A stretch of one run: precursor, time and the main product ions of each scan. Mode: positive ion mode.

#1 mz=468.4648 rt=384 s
strong (>30%): 311.299 368.351
medium (5-30%): 102.089 165.164 179.015 189.097 193.044 198.062 229.155 298.151 298.283 309.269 312.307 313.295 328.325 369.363 381.225 412.376

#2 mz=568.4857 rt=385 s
strong (>30%): 294.065 311.296 368.350
medium (5-30%): 102.091 123.127 125.094 135.114 153.129 175.063 199.203 229.078 247.242 259.118 265.256 266.072 268.027 286.196 295.068 312.303 320.215 328.322 336.382 363.235 369.362 370.364 406.238 553.239 566.401

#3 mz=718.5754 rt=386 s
strong (>30%): 577.517 578.521
medium (5-30%): 95.091 265.252 282.280 579.529
weak (<5%): 83.090 85.107 109.104 127.149 164.019 166.165 219.193 221.231 239.231 248.246 266.246 308.296 314.267 393.228 411.200 481.309 490.159 561.275 575.498 578.238 633.559 681.205

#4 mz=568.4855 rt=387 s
strong (>30%): 294.064 368.355
medium (5-30%): 85.101 109.107 149.128 163.155 177.170 179.178 192.195 209.185 239.154 247.244 248.246 265.258 266.017 266.267 284.297 295.068 311.292 312.079 368.449 369.357 394.366 395.342 406.303 529.499 551.518 565.375

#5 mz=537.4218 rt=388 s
strong (>30%): 496.296
medium (5-30%): 83.084 89.067 93.069 133.059 145.021 166.173 248.065 347.353 363.174 364.305 418.247 441.222 458.990 497.293 498.288 534.643

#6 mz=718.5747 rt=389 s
strong (>30%): 577.518
medium (5-30%): 247.248 265.251 282.278 308.296 313.273 339.289 462.301 578.518 580.521
weak (<5%): 81.069 109.103 157.162 173.079 195.175 221.226 233.128 239.245 254.837 266.256 287.225 309.303 315.273 399.190 428.305 496.330 524.450 579.524

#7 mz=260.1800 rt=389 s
strong (>30%): 175.063
medium (5-30%): 146.063 147.068 162.058 172.074 176.078 177.068 186.078 187.060 188.072 200.085 226.145 248.115 258.144

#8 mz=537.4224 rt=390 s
strong (>30%): 168.159 260.175 284.294 369.220 495.272 496.295
medium (5-30%): 370.211 371.260 413.269 465.389 535.390

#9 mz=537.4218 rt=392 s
strong (>30%): 151.155 255.203 258.184 365.156 369.199 370.255 534.622 535.385

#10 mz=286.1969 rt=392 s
strong (>30%): 175.066 186.054
medium (5-30%): 121.099 146.062 147.069 159.067 162.057 174.056 176.073 187.058 188.076 189.088 191.074 198.092 199.095 200.076 201.069 202.081 214.089 214.210 231.195 238.127 284.298

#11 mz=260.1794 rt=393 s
strong (>30%): 144.047 147.066 160.124 172.074 175.061 186.050 187.069 198.080
medium (5-30%): 134.053 176.060

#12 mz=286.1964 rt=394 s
strong (>30%): 146.061 175.064 186.058
medium (5-30%): 105.046 130.068 133.051 134.046 147.070 150.131 158.060 159.045 162.057 163.057 173.079 174.061 176.074 178.078 184.077 188.074 201.087 202.085 205.157 212.116 228.114 242.157 264.179 272.202 284.305

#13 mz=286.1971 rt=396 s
strong (>30%): 146.061 175.066 186.059
medium (5-30%): 93.063 116.047 129.053 130.031 133.059 145.051 147.068 148.068 159.074 161.077 162.057 171.064 172.074 176.071 184.078 187.059 188.073 189.071 190.080 201.078 202.090 203.090 215.088 283.231 284.295

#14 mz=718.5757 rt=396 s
strong (>30%): 577.518 578.519
medium (5-30%): 81.075 95.078 97.109 135.125 149.133 165.163 225.111 239.240 260.167 266.263 282.298 286.178 295.186 309.292 313.280 322.282 339.295 393.252 407.137 409.211 579.525 675.268 676.271
weak (<5%): 261.168 265.246 580.522

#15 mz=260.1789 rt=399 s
strong (>30%): 175.064
medium (5-30%): 130.039 146.063 147.071 159.066 162.071 172.099 176.065 186.055 187.062 188.077 242.097 258.170

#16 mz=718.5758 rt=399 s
strong (>30%): 577.515 578.526
medium (5-30%): 97.096 121.106 239.237 240.246 247.228 260.165 265.252 282.276 308.302 313.288 337.165 407.150 443.205 556.150 579.528 675.269 676.289
weak (<5%): 124.020 163.154 237.223 261.812 266.266 339.293 340.285 594.332 677.298

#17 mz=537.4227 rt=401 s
strong (>30%): 89.059 154.021 286.184 296.195 314.198 369.199 449.318 497.366

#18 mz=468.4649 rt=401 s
strong (>30%): 311.294 368.352 369.361
medium (5-30%): 85.065 102.092 128.142 172.121 174.112 184.181 260.144 271.197 295.186 312.299 326.265 328.334 329.318 330.342 370.365 424.277 425.275 438.321 465.324

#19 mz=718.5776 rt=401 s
strong (>30%): 577.521 578.518
medium (5-30%): 83.090 95.084 212.089 239.246 240.247 265.253 282.277 302.214 308.306 326.276 347.032 369.318 579.533
weak (<5%): 123.117 321.299 365.095 395.302

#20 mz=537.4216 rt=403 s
strong (>30%): 256.171 259.713 272.290 353.198 369.210 494.358 495.276 535.350
medium (5-30%): 177.127 319.303 376.262

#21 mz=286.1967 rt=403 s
strong (>30%): 175.060 186.056
medium (5-30%): 110.077 130.061 146.060 147.067 159.070 160.067 172.074 174.056 176.068 184.077 187.058 188.070 199.959 202.072 212.061
weak (<5%): 144.086 183.072 189.079 198.098 200.077 201.117 249.150

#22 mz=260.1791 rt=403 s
strong (>30%): 175.062
medium (5-30%): 104.049 105.066 134.068 146.051 147.068 148.068 159.013 162.057 163.065 172.074 176.068 184.082 186.048 189.083 202.083 245.172

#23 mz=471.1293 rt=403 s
strong (>30%): 116.055 172.118 311.295 368.356
medium (5-30%): 105.001 117.058 173.115 205.193 256.293 286.038 304.174 312.295 314.311 328.315 329.323 330.338 368.171 369.361 370.351 371.370 371.972 394.365 427.306 429.307 451.374 468.442 469.449

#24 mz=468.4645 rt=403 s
strong (>30%): 172.118 311.297 328.320 368.351
medium (5-30%): 95.091 102.095 128.113 173.129 174.112 273.175 286.032 312.331 313.292 355.358 369.056 369.360 395.188 412.375 425.289 427.296 466.316
weak (<5%): 311.072 329.326

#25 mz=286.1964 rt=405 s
strong (>30%): 175.062 186.056 188.071
medium (5-30%): 88.078 105.066 130.069 133.059 144.086 146.062 147.069 158.058 159.061 172.080 174.057 183.063 187.066 189.079 190.071 198.095 200.072 201.078 202.084 213.241 232.117 284.301
weak (<5%): 128.056 184.069 258.133

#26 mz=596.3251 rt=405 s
strong (>30%): 139.148 144.078 260.165 279.265 298.261 345.171 470.366 498.291 581.367

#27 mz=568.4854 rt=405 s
strong (>30%): 311.293 368.354
medium (5-30%): 84.081 102.089 123.120 130.170 158.106 195.050 220.184 229.165 243.130 251.146 284.197 286.178 291.119 307.195 312.308 326.288 328.317 363.271 364.268 369.348 394.370 395.378 396.368 511.271 512.277 525.313

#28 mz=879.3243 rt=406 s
strong (>30%): 471.106 472.106 473.103
medium (5-30%): 116.053 172.116 173.123 174.112 283.274 286.199 288.198 299.131 304.301 402.214 439.176 474.108 515.510 673.224 860.590
weak (<5%): 288.029 380.254 475.077 477.191

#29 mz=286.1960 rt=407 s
strong (>30%): 175.066 186.056
medium (5-30%): 146.059 147.069 159.064 160.116 162.057 172.074 174.053 176.068 183.063 187.056 188.075 189.088 192.133 198.092 200.080 215.098 258.144 268.173 284.198
weak (<5%): 145.082 284.305

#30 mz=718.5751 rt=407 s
strong (>30%): 577.522
medium (5-30%): 81.075 93.069 97.103 109.102 163.146 247.242 260.175 282.279 289.205 308.290 315.216 339.299 419.290 481.322 578.528
weak (<5%): 95.078 123.120 149.133 198.089 312.269 320.854 321.299 340.309 350.138 416.229 503.483 683.434

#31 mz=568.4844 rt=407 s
strong (>30%): 368.352
medium (5-30%): 102.093 123.122 142.073 157.098 172.074 219.164 284.187 286.163 291.127 295.197 302.292 304.190 311.299 312.314 343.090 364.236 369.354 371.161 380.353 394.331 468.460 511.270 565.320

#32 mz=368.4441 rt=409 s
strong (>30%): 83.049 146.020 165.090 176.060 245.172 283.263 309.157

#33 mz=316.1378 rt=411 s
strong (>30%): 260.060
medium (5-30%): 91.051 101.992 105.047 107.051 119.092 148.076 154.014 156.016 162.057 175.067 176.072 186.050 188.073 192.071 203.035 217.044 252.147 261.060 262.055 263.062 286.077 296.334 300.091 300.240 301.245 309.224 314.218

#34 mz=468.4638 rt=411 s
strong (>30%): 311.298 368.355 369.352
medium (5-30%): 84.075 85.065 102.089 149.141 172.117 235.127 249.070 294.125 299.065 312.305 321.139 322.260 328.324 329.231 329.323 351.356 394.378 424.330

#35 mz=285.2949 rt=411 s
strong (>30%): 175.063 186.056 188.069 198.089 202.084
medium (5-30%): 120.063 146.062 147.066 159.074 162.057 172.074 174.056 176.078 181.102 183.072 184.074 187.056 189.069 200.087 201.074 203.090 216.105 217.093 225.111 283.156

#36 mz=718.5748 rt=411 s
strong (>30%): 577.520 578.521
medium (5-30%): 95.089 121.099 151.152 239.239 265.249 280.268 282.287 308.297 575.504 579.523 643.139
weak (<5%): 69.068 83.084 97.096 99.091 107.086 123.113 135.133 188.064 209.184 221.236 248.246 283.245 313.278 391.346 576.491

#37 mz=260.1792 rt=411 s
strong (>30%): 175.064 186.059
medium (5-30%): 146.061 147.074 148.076 159.077 160.072 162.057 174.053 176.072 177.093 188.068 190.080 196.076 198.098 202.087 214.117 258.144

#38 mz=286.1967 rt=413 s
strong (>30%): 147.070 175.064 186.057
medium (5-30%): 104.056 146.057 158.070 159.072 168.080 174.049 176.070 184.074 187.067 188.069 189.074 197.139 201.078 202.083
weak (<5%): 158.194 160.043 172.078 198.098 200.075 212.972 227.133 237.892 241.147 284.112 284.337

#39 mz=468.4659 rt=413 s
strong (>30%): 311.298 368.352 369.360
medium (5-30%): 67.055 85.065 102.094 111.116 149.133 172.113 191.074 243.160 266.266 312.292 326.300 328.321 370.344 412.272 427.287
weak (<5%): 276.101 289.249 311.049 429.334 434.394 466.324 466.572

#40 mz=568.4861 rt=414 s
strong (>30%): 311.294 368.353
medium (5-30%): 123.120 137.051 169.086 191.180 202.101 212.117 214.089 221.090 239.270 242.167 272.112 312.294 313.301 328.321 329.335 369.203 369.350 394.377 495.294 524.406 565.335 565.445 565.555 566.601
weak (<5%): 268.162 275.116

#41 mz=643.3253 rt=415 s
strong (>30%): 130.163 159.117 173.087 187.025 224.051 235.059 236.165 279.138 283.253 284.273 309.135 346.202 352.241 377.228 398.070 413.269 510.213 525.282 566.404 592.144 624.637
medium (5-30%): 640.353

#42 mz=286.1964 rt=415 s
strong (>30%): 146.060 175.065 186.055
medium (5-30%): 130.061 147.070 158.058 159.077 162.054 172.077 174.057 176.072 184.065 188.071 198.088 199.115 200.071 202.092 223.107 256.120 269.176
weak (<5%): 121.057 135.118 192.071 240.227 268.173 284.293

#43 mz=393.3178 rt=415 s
strong (>30%): 149.025
medium (5-30%): 281.170 375.299

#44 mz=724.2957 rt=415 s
strong (>30%): 683.233 685.231
medium (5-30%): 359.046 415.107 667.196 684.238 686.239 721.359
weak (<5%): 215.143 280.129 333.027 353.306 354.313 361.036 387.096 399.076 417.102 433.122 493.154 579.522 605.260 627.164 629.156 652.158 668.196 670.202 686.437 701.316

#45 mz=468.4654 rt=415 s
strong (>30%): 311.289 368.353
medium (5-30%): 62.063 85.059 89.067 102.094 154.172 184.169 211.152 267.265 312.299 328.331 329.326 369.357 370.376 412.376 425.284 450.420
weak (<5%): 141.140 229.049 257.223 312.912

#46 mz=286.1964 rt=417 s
strong (>30%): 175.064 186.056
medium (5-30%): 134.061 144.048 146.064 147.067 159.065 160.043 161.045 162.058 163.065 170.065 172.101 174.060 176.071 183.063 184.082 187.060 188.075 188.222 189.080 198.089 200.076 202.092 214.080 240.146 269.301

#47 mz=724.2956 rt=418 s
strong (>30%): 683.232 685.227
medium (5-30%): 226.961 279.110 399.084 400.095 627.163 667.201 684.238 721.335 722.356
weak (<5%): 102.128 222.166 241.206 251.096 254.155 254.959 288.192 312.258 315.001 333.045 351.054 385.080 397.105 433.128 493.154 668.214 686.236

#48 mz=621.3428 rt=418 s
strong (>30%): 223.052 509.190
medium (5-30%): 144.063 147.121 155.075 159.078 163.098 169.111 175.012 213.158 216.146 231.073 241.062 242.068 271.200 279.115 280.103 297.117 321.037 335.184 453.118 454.108 455.134 462.451 469.662 510.187 511.185 565.249

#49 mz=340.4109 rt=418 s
strong (>30%): 111.082 117.072 142.119 153.121 186.059 187.069 256.264 338.349

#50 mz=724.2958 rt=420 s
strong (>30%): 683.233 685.231
medium (5-30%): 359.055 627.172 667.199 669.204 684.242 686.234
weak (<5%): 216.146 241.192 333.033 333.164 349.062 367.084 381.070 399.081 401.078 415.109 417.103 419.095 433.120 479.046 571.087 611.116 628.172 629.155 685.430 709.235

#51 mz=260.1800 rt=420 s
strong (>30%): 175.064
medium (5-30%): 146.059 147.069 159.072 176.066 186.051 201.079 202.092 214.127 258.148

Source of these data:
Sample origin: Pseudomonas aeruginosa
Acquired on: microTOF LC
Study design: A full P. aeruginosa PA14 transposon mutant library was grown in plates and extracted with ethyl acetate/methanol. Extracts were analyzed by LC-MS/MS to link individual gene disruptions to changes in metabolite production.
Preparation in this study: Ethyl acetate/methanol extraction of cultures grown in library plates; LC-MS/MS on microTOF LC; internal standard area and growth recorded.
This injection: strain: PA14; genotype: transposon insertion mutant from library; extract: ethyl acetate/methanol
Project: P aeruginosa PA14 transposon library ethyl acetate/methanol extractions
